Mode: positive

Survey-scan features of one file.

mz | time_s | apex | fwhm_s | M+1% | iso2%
671.557 | 1017 | 8.6e1 | 5 | - | -
790.585 | 1017 | 7.1e1 | 4 | - | -
749.558 | 1017 | 5.3e1 | 4 | - | -
557.090 | 1017 | 4.6e1 | 3 | - | -
706.711 | 1017 | 4.5e1 | 6 | - | -
665.665 | 1017 | 4.4e1 | 7 | - | -
636.619 | 1018 | 1.2e2 | 17 | - | -
522.477 | 1018 | 1.2e2 | 5 | - | -
746.556 | 1018 | 8.5e1 | 14 | - | -
550.172 | 1018 | 7.8e1 | 6 | - | -
712.606 | 1018 | 7.1e1 | 3 | - | -
569.582 | 1018 | 4.0e1 | 3 | - | -
499.389 | 1018 | 1.1e2 | 7 | - | -
655.541 | 1018 | 1.1e2 | 7 | - | -
583.487 | 1018 | 1.0e2 | 3 | - | -
625.517 | 1018 | 8.0e1 | 2 | - | -
699.598 | 1018 | 7.7e1 | 3 | - | -
422.358 | 1018 | 6.4e1 | 5 | - | -
500.403 | 1018 | 5.4e1 | 7 | - | -
723.620 | 1018 | 3.6e1 | 5 | - | -
659.517 | 1019 | 1.1e2 | 5 | - | -
558.475 | 1019 | 8.5e1 | 7 | - | -
412.369 | 1019 | 4.7e1 | 5 | - | -
785.456 | 1019 | 1.3e2 | 3 | - | -
598.508 | 1019 | 1.2e2 | 7 | - | -
443.321 | 1019 | 7.3e1 | 5 | - | -
720.403 | 1020 | 1.0e2 | 3 | - | -
651.648 | 1020 | 6.0e1 | 3 | - | -
832.612 | 1020 | 5.9e1 | 5 | - | -
707.486 | 1020 | 4.9e1 | 4 | - | -
633.565 | 1020 | 1.1e2 | 5 | - | -
832.234 | 1020 | 6.6e1 | 20 | 68 | -
688.663 | 1020 | 5.5e1 | 4 | - | -
584.489 | 1021 | 1.2e2 | 8 | - | -
667.556 | 1021 | 9.1e1 | 5 | - | -
483.442 | 1021 | 8.1e1 | 3 | - | -
381.312 | 1021 | 7.1e1 | 8 | - | -
704.703 | 1021 | 4.7e1 | 4 | - | -
509.464 | 1021 | 1.1e2 | 3 | - | -
641.525 | 1021 | 1.0e2 | 7 | - | -
369.312 | 1021 | 5.8e1 | 6 | - | -
832.244 | 1021 | 5.0e1 | 12 | - | -
695.563 | 1022 | 6.9e1 | 3 | - | -
716.226 | 1022 | 6.7e1 | 3 | - | -
514.419 | 1022 | 6.5e1 | 5 | - | -
555.449 | 1022 | 1.2e2 | 3 | - | -
714.602 | 1022 | 1.0e2 | 6 | - | -
464.397 | 1022 | 9.2e1 | 4 | - | -
740.637 | 1022 | 7.1e1 | 6 | - | -
716.547 | 1022 | 5.9e1 | 7 | - | -
704.692 | 1022 | 5.8e1 | 2 | - | -
643.535 | 1023 | 1.3e2 | 10 | - | -
599.499 | 1023 | 1.2e2 | 23 | - | -
583.489 | 1023 | 1.1e2 | 5 | - | -
546.481 | 1023 | 1.0e2 | 3 | - | -
419.325 | 1023 | 9.2e1 | 12 | - | -
511.481 | 1023 | 8.7e1 | 4 | - | -
395.330 | 1023 | 8.2e1 | 20 | - | -
553.439 | 1023 | 7.9e1 | 5 | - | -
417.306 | 1023 | 7.3e1 | 10 | - | -
406.326 | 1023 | 6.5e1 | 10 | - | -
706.699 | 1023 | 6.4e1 | 3 | - | -
384.345 | 1023 | 5.7e1 | 4 | - | -
758.588 | 1023 | 5.1e1 | 3 | - | -
833.624 | 1023 | 4.0e1 | 3 | - | -
598.612 | 1023 | 3.9e1 | 4 | - | -
338.865 | 1023 | 1.3e2 | 2 | - | -
452.394 | 1023 | 1.2e2 | 52 | - | -
466.406 | 1023 | 1.1e2 | 15 | - | -
544.461 | 1023 | 9.9e1 | 8 | - | -
669.553 | 1023 | 8.6e1 | 9 | - | -
623.529 | 1023 | 7.6e1 | 6 | - | -
921.727 | 1023 | 5.4e1 | 8 | - | -
763.545 | 1023 | 5.3e1 | 5 | - | -
718.546 | 1023 | 5.1e1 | 5 | - | -
634.616 | 1024 | 1.4e2 | 4 | - | -
506.441 | 1024 | 1.3e2 | 21 | - | -
559.464 | 1024 | 1.3e2 | 4 | - | -
671.551 | 1024 | 1.1e2 | 12 | - | -
554.551 | 1024 | 1.0e2 | 5 | - | -
681.574 | 1024 | 9.8e1 | 5 | - | -
462.388 | 1024 | 9.4e1 | 7 | - | -
710.615 | 1024 | 8.5e1 | 12 | - | -
448.367 | 1024 | 7.6e1 | 15 | - | -
739.611 | 1024 | 6.9e1 | 5 | - | -
406.319 | 1024 | 6.7e1 | 8 | - | -
335.274 | 1024 | 1.2e2 | 73 | - | -
541.438 | 1024 | 1.2e2 | 15 | - | -
655.550 | 1024 | 1.1e2 | 8 | - | -
523.485 | 1024 | 1.1e2 | 8 | - | -
746.565 | 1024 | 1.0e2 | 15 | - | -
626.529 | 1024 | 1.0e2 | 3 | - | -
464.404 | 1024 | 9.4e1 | 4 | - | -
637.618 | 1024 | 7.5e1 | 11 | - | -
460.358 | 1024 | 7.3e1 | 4 | - | -
392.294 | 1024 | 7.3e1 | 9 | - | -
354.282 | 1024 | 6.6e1 | 35 | - | -
409.351 | 1024 | 6.1e1 | 19 | - | -
377.302 | 1024 | 6.0e1 | 6 | - | -
456.422 | 1024 | 5.9e1 | 5 | - | -
751.516 | 1024 | 5.2e1 | 7 | - | -
789.599 | 1024 | 5.1e1 | 3 | - | -
532.465 | 1025 | 1.2e2 | 4 | - | -
611.513 | 1025 | 1.1e2 | 7 | - | -
701.574 | 1025 | 9.9e1 | 5 | - | -
403.297 | 1025 | 9.3e1 | 7 | - | -
312.321 | 1025 | 8.7e1 | 3 | - | -
436.371 | 1025 | 8.6e1 | 22 | - | -
489.332 | 1025 | 7.7e1 | 5 | - | -
539.519 | 1025 | 7.1e1 | 3 | - | -
920.722 | 1025 | 5.9e1 | 6 | - | -
583.595 | 1025 | 4.6e1 | 4 | - | -
558.467 | 1025 | 1.2e2 | 19 | - | -
492.424 | 1025 | 1.1e2 | 19 | - | -
644.600 | 1025 | 8.6e1 | 11 | - | -
399.309 | 1025 | 7.2e1 | 5 | - | -
741.624 | 1025 | 5.7e1 | 5 | - | -
652.669 | 1025 | 5.6e1 | 6 | - | -
509.356 | 1025 | 4.7e1 | 5 | - | -
684.574 | 1026 | 1.3e2 | 14 | - | -
645.552 | 1026 | 1.1e2 | 9 | - | -
525.410 | 1026 | 1.0e2 | 8 | - | -
696.605 | 1026 | 9.7e1 | 6 | - | -
490.414 | 1026 | 9.7e1 | 5 | - | -
712.611 | 1026 | 9.5e1 | 8 | 68 | -
476.397 | 1026 | 9.1e1 | 11 | - | -
349.284 | 1026 | 5.4e1 | 4 | - | -
834.238 | 1026 | 3.9e1 | 7 | - | -
629.512 | 1026 | 1.2e2 | 6 | - | -
660.623 | 1026 | 1.1e2 | 10 | - | -
425.368 | 1026 | 1.1e2 | 20 | - | -
478.410 | 1026 | 1.0e2 | 14 | - | -
380.316 | 1026 | 9.8e1 | 5 | - | -
683.568 | 1026 | 9.2e1 | 6 | - | -
433.344 | 1026 | 7.8e1 | 33 | - | -
788.596 | 1026 | 6.2e1 | 12 | - | -
583.586 | 1026 | 5.9e1 | 3 | - | -
389.282 | 1026 | 4.1e1 | 9 | - | -
349.289 | 1026 | 3.6e1 | 4 | - | -
533.469 | 1027 | 1.2e2 | 5 | - | -
642.557 | 1027 | 1.1e2 | 4 | - | -
450.384 | 1027 | 1.1e2 | 8 | - | -
616.568 | 1027 | 1.0e2 | 9 | - | -
726.613 | 1027 | 8.9e1 | 8 | - | -
421.345 | 1027 | 8.2e1 | 31 | - | -
553.535 | 1027 | 7.4e1 | 5 | - | -
474.384 | 1027 | 6.6e1 | 9 | - | -
398.354 | 1027 | 4.2e1 | 3 | - | -
411.349 | 1027 | 1.0e2 | 9 | - | -
502.414 | 1027 | 9.3e1 | 7 | - | -
394.333 | 1027 | 8.8e1 | 32 | - | -
647.601 | 1027 | 8.0e1 | 4 | - | -
217.102 | 1027 | 7.6e1 | 23 | - | -
755.619 | 1027 | 5.7e1 | 5 | - | -
808.687 | 1027 | 4.2e1 | 5 | - | -
837.609 | 1027 | 3.2e1 | 3 | - | -
464.395 | 1028 | 1.1e2 | 4 | - | -
683.555 | 1028 | 9.2e1 | 5 | - | -
446.330 | 1028 | 8.8e1 | 4 | - | -
462.382 | 1028 | 8.4e1 | 5 | - | -
525.505 | 1028 | 7.6e1 | 7 | - | -
790.592 | 1028 | 6.8e1 | 9 | - | -
498.492 | 1028 | 6.5e1 | 14 | - | -
509.465 | 1028 | 1.3e2 | 5 | - | -
429.312 | 1028 | 1.1e2 | 11 | - | -
703.544 | 1028 | 1.0e2 | 6 | - | -
638.531 | 1028 | 8.4e1 | 3 | - | -
725.612 | 1028 | 7.0e1 | 7 | - | -
758.597 | 1028 | 5.3e1 | 6 | - | -
434.362 | 1028 | 5.0e1 | 12 | - | -
546.471 | 1029 | 1.3e2 | 5 | - | -
598.506 | 1029 | 1.2e2 | 4 | - | -
530.437 | 1029 | 1.2e2 | 8 | - | -
639.523 | 1029 | 1.0e2 | 9 | - | -
489.323 | 1029 | 8.4e1 | 3 | - | -
669.551 | 1029 | 8.3e1 | 4 | - | -
582.481 | 1029 | 8.2e1 | 5 | - | -
709.603 | 1029 | 6.8e1 | 4 | - | -
692.686 | 1029 | 6.8e1 | 10 | - | -
748.572 | 1029 | 4.9e1 | 4 | - | -
596.593 | 1029 | 1.3e2 | 15 | - | -
568.465 | 1029 | 1.2e2 | 6 | - | -
499.393 | 1029 | 1.2e2 | 13 | - | -
545.460 | 1029 | 1.2e2 | 6 | - | -
547.471 | 1029 | 1.2e2 | 10 | - | -
624.621 | 1029 | 1.2e2 | 4 | - | -
685.572 | 1029 | 1.1e2 | 4 | - | -
544.451 | 1029 | 1.1e2 | 6 | - | -
643.541 | 1029 | 1.1e2 | 11 | - | -
696.595 | 1029 | 9.8e1 | 7 | - | -
674.644 | 1029 | 9.4e1 | 11 | - | -
690.670 | 1029 | 8.6e1 | 23 | - | -
713.602 | 1029 | 7.5e1 | 7 | - | -
397.334 | 1029 | 7.4e1 | 8 | - | -
704.694 | 1029 | 5.9e1 | 6 | - | -
759.603 | 1029 | 4.3e1 | 7 | - | -
149.021 | 1029 | 4.1e1 | 8 | - | -
559.462 | 1030 | 1.3e2 | 12 | - | -
553.444 | 1030 | 1.2e2 | 7 | - | -
504.424 | 1030 | 1.2e2 | 19 | - | -
657.548 | 1030 | 1.2e2 | 10 | - | -
654.564 | 1030 | 1.0e2 | 6 | - | -
653.540 | 1030 | 9.1e1 | 7 | - | -
678.670 | 1030 | 8.4e1 | 3 | - | -
716.561 | 1030 | 8.3e1 | 7 | - | -
402.285 | 1030 | 6.9e1 | 22 | - | -
704.537 | 1030 | 5.8e1 | 5 | - | -
569.581 | 1030 | 5.2e1 | 10 | - | -
720.715 | 1030 | 5.0e1 | 5 | - | -
833.641 | 1030 | 4.2e1 | 5 | - | -
366.315 | 1030 | 1.2e2 | 30 | - | -
636.631 | 1030 | 1.2e2 | 3 | - | -
676.647 | 1030 | 1.1e2 | 8 | - | -
405.312 | 1030 | 1.1e2 | 30 | - | -
516.422 | 1030 | 1.0e2 | 27 | - | -
417.311 | 1030 | 9.4e1 | 6 | - | -
460.358 | 1030 | 8.0e1 | 4 | - | -
383.328 | 1030 | 7.0e1 | 18 | - | -
511.489 | 1030 | 6.1e1 | 4 | - | -
612.171 | 1030 | 5.5e1 | 4 | - | -
834.646 | 1030 | 4.9e1 | 5 | - | -
505.304 | 1030 | 3.7e1 | 6 | - | -
633.566 | 1031 | 1.3e2 | 5 | - | -
492.430 | 1031 | 1.3e2 | 6 | - | -
526.522 | 1031 | 1.0e2 | 22 | - | -
381.313 | 1031 | 8.6e1 | 10 | - | -
702.681 | 1031 | 5.5e1 | 7 | - | -
672.637 | 1031 | 5.4e1 | 5 | - | -
693.496 | 1031 | 4.3e1 | 3 | - | -
591.536 | 1031 | 1.3e2 | 4 | - | -
629.525 | 1031 | 1.2e2 | 12 | - | -
695.584 | 1031 | 1.0e2 | 4 | - | -
471.358 | 1031 | 8.8e1 | 8 | - | -
658.617 | 1031 | 7.7e1 | 13 | - | -
413.274 | 1031 | 6.0e1 | 13 | - | -
777.548 | 1031 | 4.1e1 | 5 | - | -
640.541 | 1032 | 1.2e2 | 4 | - | -
597.502 | 1032 | 1.2e2 | 4 | - | -
335.270 | 1032 | 1.2e2 | 9 | - | -
415.296 | 1032 | 1.1e2 | 39 | - | -
703.551 | 1032 | 9.1e1 | 10 | - | -
575.519 | 1032 | 7.8e1 | 4 | - | -
412.365 | 1032 | 5.1e1 | 3 | - | -
322.293 | 1032 | 4.8e1 | 4 | - | -
331.200 | 1032 | 3.3e1 | 4 | - | -
540.439 | 1032 | 1.3e2 | 12 | - | -
545.455 | 1032 | 1.3e2 | 6 | - | -
627.517 | 1032 | 1.3e2 | 25 | - | -
453.400 | 1032 | 1.2e2 | 20 | - | -
662.635 | 1032 | 1.2e2 | 10 | - | -
709.584 | 1032 | 8.4e1 | 6 | - | -
681.563 | 1032 | 8.1e1 | 8 | - | -
472.369 | 1032 | 6.5e1 | 8 | - | -
716.543 | 1032 | 6.4e1 | 4 | - | -
716.691 | 1032 | 5.2e1 | 5 | - | -
832.233 | 1032 | 4.2e1 | 10 | - | -
518.450 | 1033 | 1.0e2 | 4 | - | -
705.519 | 1033 | 7.7e1 | 6 | - | -
730.688 | 1033 | 6.4e1 | 5 | - | -
612.180 | 1033 | 5.0e1 | 9 | - | -
645.537 | 1034 | 1.2e2 | 3 | - | -
641.536 | 1034 | 1.2e2 | 18 | - | -
595.488 | 1034 | 1.2e2 | 6 | - | -
657.538 | 1034 | 1.2e2 | 6 | - | -
547.482 | 1034 | 1.2e2 | 10 | - | -
668.573 | 1034 | 1.1e2 | 10 | - | -
408.348 | 1034 | 8.6e1 | 30 | - | -
403.295 | 1034 | 7.7e1 | 18 | - | -
661.632 | 1034 | 7.0e1 | 7 | - | -
732.570 | 1034 | 5.4e1 | 7 | - | -
377.305 | 1034 | 5.0e1 | 6 | - | -
537.499 | 1034 | 1.3e2 | 8 | - | -
650.640 | 1034 | 1.3e2 | 12 | - | -
613.511 | 1034 | 1.1e2 | 4 | - | -
660.620 | 1034 | 1.0e2 | 6 | - | -
639.524 | 1034 | 1.0e2 | 8 | - | -
717.567 | 1034 | 7.3e1 | 4 | - | -
577.388 | 1034 | 5.8e1 | 5 | - | -
413.375 | 1034 | 4.3e1 | 4 | - | -
746.720 | 1034 | 3.9e1 | 5 | - | -
648.623 | 1035 | 1.3e2 | 18 | - | -
659.503 | 1035 | 9.6e1 | 4 | - | -
654.555 | 1035 | 9.3e1 | 5 | - | -
712.603 | 1035 | 9.0e1 | 3 | - | -
486.386 | 1035 | 7.0e1 | 4 | - | -
409.344 | 1035 | 5.8e1 | 6 | - | -
355.280 | 1035 | 5.2e1 | 6 | - | -
434.353 | 1035 | 4.3e1 | 19 | - | -
708.721 | 1035 | 4.1e1 | 3 | - | -
514.520 | 1035 | 3.8e1 | 6 | - | -
555.454 | 1035 | 1.3e2 | 12 | - | -
704.681 | 1035 | 8.1e1 | 5 | - | -
469.349 | 1035 | 8.0e1 | 3 | - | -
500.404 | 1035 | 7.5e1 | 12 | - | -
436.375 | 1035 | 7.2e1 | 9 | - | -
702.663 | 1035 | 5.9e1 | 4 | - | -
619.443 | 1035 | 5.5e1 | 3 | - | -
427.376 | 1035 | 4.9e1 | 3 | - | -
783.637 | 1035 | 4.7e1 | 5 | - | -
182.191 | 1035 | 3.2e1 | 5 | - | -
664.647 | 1036 | 1.2e2 | 5 | - | -
501.403 | 1036 | 1.2e2 | 9 | - | -
395.328 | 1036 | 9.5e1 | 25 | - | -
679.448 | 1036 | 4.5e1 | 3 | - | -
653.658 | 1036 | 4.3e1 | 5 | - | -
452.391 | 1036 | 1.4e2 | 37 | - | -
443.329 | 1036 | 1.2e2 | 22 | - | -
582.583 | 1036 | 1.2e2 | 10 | - | -
610.607 | 1036 | 1.0e2 | 3 | - | -
711.598 | 1036 | 7.4e1 | 6 | - | -
680.692 | 1036 | 6.8e1 | 5 | - | -
457.345 | 1036 | 6.7e1 | 7 | - | -
729.575 | 1036 | 5.6e1 | 3 | - | -
788.608 | 1036 | 5.6e1 | 8 | - | -
392.294 | 1036 | 5.5e1 | 7 | - | -
755.624 | 1036 | 4.8e1 | 10 | - | -
322.287 | 1036 | 4.5e1 | 12 | - | -
540.536 | 1037 | 9.8e1 | 24 | - | -
685.582 | 1037 | 9.2e1 | 5 | - | -
411.351 | 1037 | 8.7e1 | 22 | - | -
420.332 | 1037 | 8.6e1 | 4 | - | -
474.377 | 1037 | 7.9e1 | 5 | - | -
385.299 | 1037 | 6.4e1 | 7 | - | -
511.488 | 1037 | 6.1e1 | 3 | - | -
417.305 | 1037 | 9.6e1 | 8 | - | -
471.363 | 1037 | 9.1e1 | 6 | - | -
486.376 | 1037 | 7.1e1 | 5 | - | -
688.666 | 1037 | 6.9e1 | 5 | - | -
369.310 | 1037 | 5.2e1 | 10 | - | -
548.495 | 1038 | 1.3e2 | 6 | - | -
646.607 | 1038 | 1.3e2 | 5 | - | -
439.385 | 1038 | 1.3e2 | 21 | - | -
490.414 | 1038 | 1.1e2 | 17 | - | -
450.386 | 1038 | 1.0e2 | 34 | - | -
429.315 | 1038 | 9.7e1 | 4 | - | -
672.625 | 1038 | 7.3e1 | 4 | - | -
704.537 | 1038 | 7.0e1 | 6 | - | -
444.336 | 1038 | 5.6e1 | 10 | - | -
355.284 | 1038 | 4.5e1 | 5 | - | -
647.581 | 1038 | 1.2e2 | 4 | - | -
712.614 | 1038 | 9.9e1 | 11 | - | -
380.317 | 1038 | 8.5e1 | 9 | - | -
697.594 | 1038 | 7.9e1 | 4 | - | -
533.365 | 1038 | 7.7e1 | 9 | - | -
291.250 | 1038 | 5.9e1 | 18 | - | -
631.536 | 1039 | 1.2e2 | 5 | - | -
492.423 | 1039 | 1.2e2 | 7 | - | -
657.550 | 1039 | 1.2e2 | 17 | - | -
518.442 | 1039 | 1.2e2 | 8 | - | -
546.480 | 1039 | 1.2e2 | 7 | - | -
488.389 | 1039 | 1.0e2 | 16 | - | -
638.646 | 1039 | 9.2e1 | 6 | - | -
696.589 | 1039 | 8.3e1 | 3 | - | -
338.340 | 1039 | 7.7e1 | 6 | - | -
740.630 | 1039 | 7.1e1 | 5 | - | -
666.674 | 1039 | 6.8e1 | 4 | - | -
730.605 | 1039 | 6.2e1 | 5 | - | -
637.640 | 1039 | 5.5e1 | 5 | - | -
704.521 | 1039 | 4.8e1 | 9 | - | -
499.394 | 1039 | 1.2e2 | 16 | - | -
480.425 | 1040 | 1.3e2 | 11 | - | -
640.534 | 1040 | 1.1e2 | 5 | - | -
464.401 | 1040 | 9.7e1 | 13 | - | -
623.607 | 1040 | 7.5e1 | 6 | - | -
336.287 | 1040 | 4.5e1 | 4 | - | -
349.283 | 1040 | 4.4e1 | 5 | - | -
418.317 | 1040 | 3.8e1 | 4 | - | -
331.207 | 1040 | 3.8e1 | 6 | - | -
560.487 | 1040 | 1.4e2 | 4 | - | -
642.543 | 1040 | 1.3e2 | 6 | - | -
520.462 | 1040 | 1.3e2 | 3 | - | -
481.426 | 1040 | 1.3e2 | 8 | - | -
561.491 | 1040 | 1.1e2 | 8 | - | -
540.429 | 1040 | 8.4e1 | 7 | - | -
756.662 | 1040 | 5.4e1 | 4 | - | -
718.710 | 1040 | 4.9e1 | 3 | - | -
613.497 | 1041 | 1.1e2 | 8 | - | -
559.476 | 1041 | 1.1e2 | 5 | - | -
747.542 | 1041 | 9.0e1 | 6 | - | -
689.537 | 1041 | 7.5e1 | 5 | - | -
719.544 | 1041 | 7.2e1 | 7 | - | -
525.499 | 1041 | 7.0e1 | 5 | - | -
367.312 | 1041 | 5.3e1 | 17 | - | -
555.555 | 1041 | 3.8e1 | 6 | - | -
685.586 | 1041 | 7.3e1 | 3 | - | -
652.663 | 1041 | 7.2e1 | 9 | - | -
436.366 | 1041 | 6.4e1 | 5 | - | -
760.206 | 1041 | 6.1e1 | 2 | - | -
773.601 | 1041 | 4.1e1 | 4 | - | -
359.228 | 1041 | 3.6e1 | 6 | - | -
731.516 | 1042 | 9.6e1 | 4 | - | -
666.652 | 1042 | 9.3e1 | 3 | - | -
511.393 | 1042 | 7.7e1 | 16 | - | -
702.674 | 1042 | 6.9e1 | 3 | - | -
146.981 | 1042 | 6.1e1 | 23 | - | -
215.122 | 1042 | 4.9e1 | 17 | - | -
760.575 | 1042 | 4.5e1 | 4 | - | -
670.564 | 1042 | 1.3e2 | 4 | - | -
680.481 | 1042 | 1.1e2 | 6 | - | -
405.316 | 1042 | 9.6e1 | 3 | - | -
